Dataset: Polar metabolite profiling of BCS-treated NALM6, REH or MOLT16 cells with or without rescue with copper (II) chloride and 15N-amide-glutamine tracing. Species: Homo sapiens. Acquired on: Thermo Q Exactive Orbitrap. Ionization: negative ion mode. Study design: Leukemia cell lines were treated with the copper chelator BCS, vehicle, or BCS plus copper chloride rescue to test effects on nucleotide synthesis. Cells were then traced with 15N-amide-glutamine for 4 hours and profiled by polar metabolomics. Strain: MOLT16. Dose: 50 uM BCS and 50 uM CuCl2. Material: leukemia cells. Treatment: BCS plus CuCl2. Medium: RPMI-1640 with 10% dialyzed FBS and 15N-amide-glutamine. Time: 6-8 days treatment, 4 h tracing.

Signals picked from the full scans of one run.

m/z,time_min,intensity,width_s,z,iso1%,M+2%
225.998,4.52,4.9e6,17,-,-,-
207.983,4.52,2.9e6,30,-,-,-
154.997,4.52,2.6e6,12,-,-,-
395.173,4.54,5.5e6,6,-,-,-
142.965,4.56,2.7e6,7,-,-,-
306.968,4.59,3.6e6,16,-,-,-
260.969,4.59,3.1e6,12,-,-,-
110.993,4.66,7.0e7,12,-,-,-
261.975,4.66,4.3e6,21,-,-,-
258.008,4.66,4.3e6,3,-,-,-
140.992,4.66,3.1e6,10,-,-,-
154.997,4.66,2.7e6,14,-,-,-
173.008,4.66,2.5e6,33,-,-,-
106.997,4.69,6.3e6,14,-,-,-
87.997,4.69,2.9e6,7,-,-,-
140.983,4.71,2.2e7,48,-,-,-
107.993,4.71,9.3e6,120,-,-,-
262.984,4.71,3.3e6,3,-,-,-
229.017,4.71,2.5e6,16,-,-,-
257.870,4.73,9.3e6,3,-,-,-
258.089,4.73,8.8e6,5,-,-,-
94.996,4.73,4.9e6,25,-,-,-
395.168,4.73,3.9e6,6,-,-,-
306.967,4.73,3.6e6,8,-,-,-
259.971,4.73,2.5e6,9,-,-,-
174.985,4.76,2.2e7,100,2,21,-
139.025,4.76,3.2e6,10,-,-,-
353.975,4.76,3.1e6,12,-,-,-
258.004,4.78,5.7e6,74,-,-,-
153.990,4.78,2.8e6,7,-,-,-
124.996,4.81,1.5e7,117,-,-,-
106.997,4.81,7.2e6,9,-,-,-
87.997,4.81,3.2e6,9,-,-,-
87.885,4.83,1.1e7,16,-,-,-
164.990,4.83,5.6e6,161,-,-,-
258.008,4.83,5.1e6,10,-,-,-
228.997,4.83,4.1e6,19,-,-,-
257.952,4.83,2.5e6,4,-,-,-
215.988,4.83,2.5e6,19,-,-,-
395.180,4.85,3.9e6,21,-,-,-
110.993,4.85,7.0e7,13,-,-,-
193.009,4.85,1.4e7,119,-,-,-
258.000,4.85,1.0e7,99,-,-,-
202.988,4.85,4.5e6,78,-,-,-
394.763,4.85,4.2e6,12,-,-,-
262.983,4.85,2.7e6,16,-,-,-
153.994,4.88,1.3e7,10,-,-,-
87.997,4.88,5.5e6,13,-,-,-
201.022,4.88,4.7e6,85,-,-,-
196.980,4.90,4.1e7,107,-,-,-
172.024,4.90,1.3e7,107,-,-,-
203.996,4.93,1.1e7,104,-,-,-
258.089,4.93,8.4e6,7,-,-,-
138.993,4.93,4.0e6,39,-,-,-
257.869,4.95,8.0e6,8,-,-,-
277.996,4.97,4.4e6,13,-,-,-
197.978,4.97,3.9e6,33,-,-,-
307.004,4.97,3.6e6,20,-,-,-
153.990,4.97,3.3e6,10,-,-,-
257.952,4.97,2.7e6,10,-,-,-
139.031,4.97,2.5e6,90,-,-,-
153.994,5.00,1.2e7,6,-,-,-
305.971,5.00,7.6e6,48,-,-,-
197.482,5.00,6.8e6,9,-,-,-
94.996,5.00,4.9e6,22,-,-,-
200.014,5.00,3.9e6,30,-,-,-
277.991,5.00,3.2e6,9,-,-,-
139.025,5.00,2.8e6,10,-,-,-
171.016,5.02,7.6e6,99,-,-,-
111.996,5.02,6.4e6,65,-,-,-
245.982,5.05,1.7e7,99,-,-,-
176.985,5.05,3.0e6,20,-,-,-
233.982,5.07,2.8e7,108,-,-,-
257.968,5.07,2.8e7,103,-,-,-
257.971,5.07,2.5e7,92,-,-,-
258.089,5.07,8.4e6,8,1,18,18
139.987,5.07,5.2e6,99,-,-,-
184.024,5.07,3.3e6,41,-,-,-
197.979,5.10,5.0e6,6,-,-,-
87.997,5.10,5.0e6,9,-,-,-
352.981,5.10,3.7e6,10,-,-,-
309.985,5.12,8.9e6,48,-,-,-
394.758,5.12,7.5e6,10,-,-,-
277.944,5.12,6.2e6,4,-,-,-
257.956,5.12,4.4e6,23,-,-,-
307.004,5.12,4.1e6,19,-,-,-
335.017,5.12,3.7e6,4,-,-,-
353.975,5.12,3.0e6,5,-,-,-
168.047,5.12,2.9e6,32,-,-,-
394.916,5.12,2.5e6,17,-,-,-
350.976,5.14,1.9e8,107,-,-,-
257.869,5.17,7.4e6,4,-,-,-
234.970,5.17,4.3e6,32,-,-,-
258.985,5.19,5.2e8,107,-,-,-
229.987,5.19,3.3e8,106,1,12,9
260.988,5.19,3.6e7,99,-,-,-
257.872,5.19,1.3e7,18,-,-,-
106.997,5.19,7.2e6,19,-,-,-
214.988,5.19,6.1e6,52,-,-,-
177.980,5.19,5.9e6,75,-,-,-
175.487,5.19,3.5e6,16,-,-,-
140.983,5.22,2.7e7,55,-,-,-
216.980,5.22,1.2e7,106,-,-,-
201.003,5.22,5.6e6,94,-,-,-
394.752,5.22,4.6e6,16,-,-,-
123.988,5.22,4.4e6,97,-,-,-
234.986,5.22,4.0e6,43,-,-,-
257.940,5.22,2.9e6,7,-,-,-
215.988,5.22,2.9e6,28,-,-,-
258.020,5.22,2.6e6,5,-,-,-
232.974,5.24,3.6e7,103,-,-,-
351.979,5.24,2.8e7,106,-,-,-
170.997,5.24,1.3e7,103,-,-,-
122.993,5.26,7.2e7,78,1,8,-
189.980,5.26,2.6e6,38,-,-,-
153.990,5.26,2.5e6,6,-,-,-
228.979,5.28,9.5e6,74,-,-,-
200.019,5.29,3.2e7,107,-,-,-
257.993,5.29,2.2e7,74,-,-,-
394.987,5.29,1.1e7,70,-,-,-
257.960,5.29,6.3e6,43,-,-,-
112.989,5.29,4.6e6,107,-,-,-
394.923,5.29,3.3e6,32,-,-,-
235.978,5.29,3.1e6,47,-,-,-
141.987,5.29,2.8e6,12,-,-,-
259.978,5.31,3.3e8,106,1,14,-
258.979,5.31,9.5e6,62,-,-,-
138.988,5.31,5.4e8,109,-,-,-
273.977,5.31,8.1e7,100,-,-,-
275.980,5.31,7.6e7,101,-,-,-
257.996,5.31,2.9e7,105,-,-,-
213.993,5.31,2.6e7,106,-,-,-
227.006,5.31,2.3e7,100,1,12,-
151.982,5.31,1.0e7,67,-,-,-
257.964,5.31,1.0e7,96,-,-,-
171.989,5.31,9.1e6,100,-,-,-
226.010,5.31,7.9e6,55,-,-,-
106.997,5.31,6.7e6,13,-,-,-
184.024,5.31,3.2e6,26,-,-,-
198.015,5.31,2.6e6,6,-,-,-
262.984,5.31,2.5e6,14,-,-,-
162.003,5.34,9.0e6,96,-,-,-
206.991,5.34,3.9e6,56,-,-,-
228.997,5.34,3.9e6,7,-,-,-
307.000,5.34,3.2e6,16,-,-,-
154.997,5.34,3.0e6,9,-,-,-
168.047,5.34,2.7e6,6,-,-,-
261.214,5.36,4.3e6,100,-,-,-
257.982,5.36,3.8e9,107,-,-,-
197.988,5.36,2.0e8,114,1,8,-
169.993,5.36,1.8e8,109,-,-,-
231.990,5.36,3.7e7,102,-,-,-
261.982,5.36,3.0e7,103,-,-,-
199.011,5.36,2.5e7,104,-,-,-
217.987,5.36,1.5e7,99,-,-,-
274.981,5.36,1.2e7,96,-,-,-
215.996,5.36,8.6e6,94,-,-,-
242.983,5.38,2.4e7,100,-,-,-
277.976,5.39,8.5e6,73,-,-,-
175.011,5.39,8.3e6,75,-,-,-
155.978,5.39,2.9e6,9,-,-,-
138.021,5.41,3.5e7,104,-,-,-
352.971,5.41,1.7e7,104,-,-,-
308.991,5.41,8.4e6,87,-,-,-
185.970,5.41,6.1e6,46,-,-,-
153.990,5.41,3.7e6,10,-,-,-
164.019,5.41,3.7e6,30,-,-,-
153.994,5.43,1.2e7,6,-,-,-
201.993,5.43,9.3e6,104,-,-,-
174.003,5.43,5.5e6,61,-,-,-
261.975,5.43,4.2e6,13,-,-,-
229.017,5.43,3.5e6,7,-,-,-
244.974,5.46,1.1e7,98,-,-,-
258.008,5.46,4.9e6,22,-,-,-
173.008,5.46,3.1e6,29,-,-,-
140.992,5.46,2.6e6,10,-,-,-
256.974,5.48,6.2e6,68,-,-,-
259.985,5.48,3.9e8,104,-,-,-
304.979,5.48,1.2e7,87,1,22,-
275.973,5.48,9.2e6,64,-,-,-
301.012,5.48,7.2e6,93,-,-,-
232.994,5.48,5.2e6,29,-,-,-
87.997,5.48,4.5e6,10,-,-,-
188.985,5.48,4.1e6,30,-,-,-
205.975,5.48,3.4e6,94,-,-,-
230.982,5.50,1.2e7,88,-,-,-
110.993,5.51,7.8e7,25,-,-,-
394.931,5.51,5.9e6,68,-,-,-
189.993,5.51,5.4e6,85,-,-,-
198.003,5.51,5.4e6,62,-,-,-
262.983,5.51,4.2e6,6,-,-,-
175.487,5.51,3.4e6,10,-,-,-
207.983,5.51,2.8e6,52,-,-,-
276.988,5.52,3.8e7,68,-,-,-
394.944,5.52,1.5e7,59,-,-,-
395.168,5.52,4.5e6,14,1,17,-
790.939,5.53,4.1e8,32,-,-,-
792.937,5.53,9.7e7,32,1,31,10
87.885,5.53,1.8e7,25,-,-,-
394.939,5.53,1.6e7,68,-,-,-
364.992,5.53,2.5e6,6,-,-,-
205.988,5.55,2.8e7,106,-,-,-
258.090,5.55,1.3e7,9,-,-,-
212.985,5.55,9.4e6,103,-,-,-
87.884,5.55,6.2e6,25,-,-,-
261.997,5.55,6.0e6,49,-,-,-
306.967,5.55,5.3e6,20,-,-,-
168.047,5.55,3.4e6,20,-,-,-
152.990,5.58,2.3e8,120,1,6,1
791.942,5.58,1.5e8,32,-,-,-
303.975,5.58,6.3e7,104,-,-,-
398.968,5.58,5.9e6,42,-,-,-
87.997,5.58,5.8e6,7,-,-,-
98.743,5.58,5.3e6,97,-,-,-
277.991,5.58,3.9e6,12,-,-,-
795.937,5.58,3.5e6,12,-,-,-
394.966,5.60,2.7e9,71,1,17,8
306.986,5.60,6.6e8,97,1,12,9
139.991,5.60,3.7e7,97,-,-,-
260.993,5.60,3.4e7,83,-,-,-
204.980,5.60,9.8e6,100,1,14,-
134.009,5.60,5.5e6,91,-,-,-
124.988,5.60,4.2e6,101,-,-,-
353.975,5.60,3.5e6,4,-,-,-
206.991,5.60,3.0e6,23,-,-,-
241.975,5.60,2.5e6,5,-,-,-
394.751,5.62,4.1e6,8,-,-,-
154.986,5.63,1.1e7,114,-,-,-
199.984,5.63,1.1e7,97,-,-,-
214.996,5.63,4.6e6,94,-,-,-
262.989,5.63,4.0e6,17,-,-,-
243.986,5.63,2.9e6,10,-,-,-
261.991,5.63,2.5e6,26,-,-,-
138.944,5.63,2.4e6,6,-,-,-
395.179,5.65,5.0e6,13,-,-,-
153.998,5.65,4.3e8,100,1,7,5
397.964,5.65,3.8e7,71,-,-,-
124.000,5.65,1.1e7,72,-,-,-
395.000,5.65,7.6e6,61,-,-,-
398.957,5.65,5.2e6,51,-,-,-
394.762,5.65,4.5e6,18,-,-,-
278.984,5.65,4.5e6,43,-,-,-
175.487,5.65,3.1e6,12,-,-,-
306.971,5.67,2.6e6,6,-,-,-
258.979,5.68,1.2e7,16,-,-,-
258.092,5.68,1.1e7,9,1,15,14
135.988,5.70,9.7e6,117,-,-,-
139.025,5.70,3.5e6,33,-,-,-
154.998,5.70,3.3e6,7,-,-,-
87.997,5.70,3.2e6,9,-,-,-
82.996,5.70,2.9e6,14,-,-,-
257.875,5.72,9.7e6,14,-,-,-
228.014,5.72,2.0e7,101,-,-,-
153.994,5.72,1.2e7,10,-,-,-
257.869,5.75,9.8e6,8,-,-,-
258.089,5.75,7.8e6,6,-,-,-
106.997,5.75,6.6e6,23,-,-,-
198.015,5.75,3.0e6,13,-,-,-
335.017,5.80,6.5e6,3,-,-,-
277.944,5.80,2.9e6,2,-,-,-
167.006,5.82,5.5e6,26,-,-,-
272.003,5.82,3.6e6,64,-,-,-
269.040,5.82,3.3e6,67,-,-,-
138.004,5.87,1.1e7,39,-,-,-
153.994,5.87,5.2e6,7,-,-,-
258.096,5.87,3.0e6,7,-,-,-
181.993,5.89,1.4e7,41,-,-,-
130.089,5.89,6.7e6,19,-,-,-
380.986,5.89,2.9e6,29,-,-,-
426.938,5.94,1.5e7,10,1,15,10
394.757,5.97,3.8e6,10,-,-,-
94.981,6.01,3.3e6,22,-,-,-
258.095,6.01,2.9e6,6,-,-,-
110.993,6.09,2.1e7,9,-,-,-
154.986,6.09,3.2e6,13,-,-,-
173.010,6.09,2.7e6,6,-,-,-
94.981,6.09,2.6e6,17,-,-,-
367.007,6.09,2.6e6,52,-,-,-
395.168,6.11,2.5e6,12,-,-,-
153.994,6.13,3.4e6,9,-,-,-
586.994,6.15,3.3e6,6,-,-,-
173.010,6.26,8.6e6,23,-,-,-
143.000,6.26,7.1e6,31,-,-,-
139.991,6.26,6.8e6,4,-,-,-
191.021,6.26,4.6e6,45,-,-,-
190.037,6.26,3.4e6,25,-,-,-
147.031,6.26,3.1e6,41,-,-,-
145.016,6.26,2.7e6,33,-,-,-
391.034,6.28,4.8e6,4,1,12,-
129.021,6.28,1.9e7,28,1,7,-
99.009,6.28,6.5e6,19,-,-,-
112.990,6.28,5.4e6,28,-,-,-
111.010,6.28,5.0e6,28,-,-,-
139.991,6.33,6.6e6,16,-,-,-
110.993,6.35,1.4e7,12,-,-,-
233.031,6.35,5.5e6,15,-,-,-
391.034,6.35,4.8e6,3,-,-,-
394.755,6.35,2.8e6,12,-,-,-
791.942,6.38,3.7e7,12,1,65,-
110.993,6.50,9.1e6,15,-,-,-
758.966,6.69,9.2e6,15,1,38,17
122.993,6.69,5.4e6,10,-,-,-
362.994,6.94,3.1e7,11,1,15,-
275.014,6.94,2.7e7,11,1,12,-
245.016,7.01,2.7e6,13,1,9,5
758.967,7.01,8.6e6,13,1,30,18
382.966,7.16,4.2e6,6,1,14,12
355.053,7.16,3.1e6,5,1,14,-
163.026,7.16,2.9e6,12,1,7,-
101.025,7.18,2.7e6,6,-,-,-
75.009,7.23,1.3e7,10,-,-,-
128.037,7.23,2.9e6,12,-,-,-
274.001,7.27,1.0e7,9,1,14,9
364.992,7.28,1.0e8,8,1,16,9
173.010,7.28,1.9e7,15,1,7,1
101.025,7.28,7.1e6,7,1,5,-
119.037,7.28,4.1e6,9,-,-,-
172.027,7.28,3.8e6,10,1,6,-
321.002,7.28,3.7e6,8,-,-,-
114.058,7.28,3.5e6,16,1,4,-
159.012,7.28,3.0e6,6,-,-,-
89.025,7.28,2.9e6,12,-,-,-
124.000,7.28,2.8e6,10,1,6,-
363.039,7.28,2.8e6,7,1,13,-
155.011,7.28,2.6e6,12,-,-,-
230.011,7.30,2.9e6,9,1,14,9
304.068,7.30,2.5e6,6,1,13,-
115.005,7.35,1.9e7,9,1,4,-
138.021,7.40,4.3e6,54,-,-,-
106.042,7.40,3.5e6,6,-,-,-
257.982,7.43,5.8e7,3,1,13,11
229.987,7.43,4.9e6,3,1,12,11
350.976,7.43,3.1e6,3,1,16,6
586.994,7.43,2.6e6,6,1,23,12
191.021,7.45,5.6e7,12,1,7,1
129.021,7.45,3.3e7,12,1,6,1
391.034,7.45,2.6e7,4,1,13,3
383.048,7.45,1.7e7,6,1,14,3
390.038,7.45,6.6e6,4,-,-,-
333.020,7.45,3.4e6,8,-,-,-
147.032,7.45,3.0e6,28,-,-,-
261.062,7.47,2.4e7,18,1,11,-
105.021,7.47,6.7e6,4,-,-,-
171.031,7.50,5.3e6,26,-,-,-
190.095,7.50,2.9e6,13,-,-,-
105.021,7.52,2.4e7,4,-,-,-
105.021,7.62,4.0e7,9,1,3,1
219.033,7.64,2.6e7,6,1,6,2
305.033,7.64,9.5e6,3,1,9,2
218.036,7.64,6.2e6,6,-,-,-
375.075,7.64,3.2e6,3,1,13,-
257.982,7.72,2.6e7,6,1,13,9
94.981,7.74,4.9e6,23,-,-,-
138.988,7.74,3.4e6,7,1,6,-
391.034,7.77,4.3e6,4,1,13,3
147.032,7.77,4.2e6,25,-,-,-
206.032,7.77,3.4e6,18,1,6,-
130.016,7.79,2.0e7,10,-,-,-
257.982,7.84,1.2e8,3,1,14,12
306.986,7.84,3.3e7,3,1,12,9
395.969,7.84,3.1e7,3,-,-,-
138.988,7.84,1.8e7,6,-,-,-
229.987,7.84,1.0e7,3,-,-,-
364.992,7.84,7.4e6,3,-,-,-
152.990,7.84,6.9e6,6,1,6,-
169.993,7.84,6.9e6,6,-,-,-
790.939,7.84,6.0e6,6,-,-,-
350.976,7.84,4.0e6,3,1,13,-
138.004,7.84,3.8e6,6,-,-,-
274.001,7.84,3.5e6,3,1,14,-
273.977,7.84,2.5e6,4,-,-,-
276.988,7.84,2.5e6,3,1,9,7
94.981,7.91,5.0e6,9,-,-,-
391.034,7.91,3.0e6,6,-,-,-
190.037,7.96,2.7e7,28,1,7,1
130.016,7.96,2.7e7,19,1,4,1
257.982,7.99,1.8e7,4,1,13,9
135.032,7.99,2.8e6,10,-,-,-
363.039,8.01,1.2e7,3,1,12,2
88.004,8.01,5.6e6,18,1,2,-
277.038,8.01,4.2e6,3,1,9,-
362.042,8.01,3.3e6,3,-,-,-
378.049,8.01,3.1e6,3,1,11,-
362.055,8.01,2.9e6,4,1,11,-
381.049,8.06,4.5e6,4,1,10,-
182.011,8.06,3.1e6,168,-,-,-
257.982,8.09,8.7e6,5,1,13,7
103.004,8.11,2.0e7,6,-,-,-
335.044,8.13,1.6e8,3,1,11,2
334.048,8.13,4.0e7,3,-,-,-
291.054,8.13,4.9e6,3,1,10,-
365.993,8.13,3.5e6,3,1,13,5
201.053,8.21,1.7e7,9,1,7,1
94.981,8.21,5.6e6,12,-,-,-
173.010,8.21,5.4e6,22,-,-,-
181.073,8.21,4.3e6,12,1,7,-
133.016,8.21,3.4e6,16,-,-,-
147.032,8.21,3.3e6,19,-,-,-
163.026,8.28,2.3e8,10,1,6,1
327.058,8.28,9.2e6,3,1,10,3
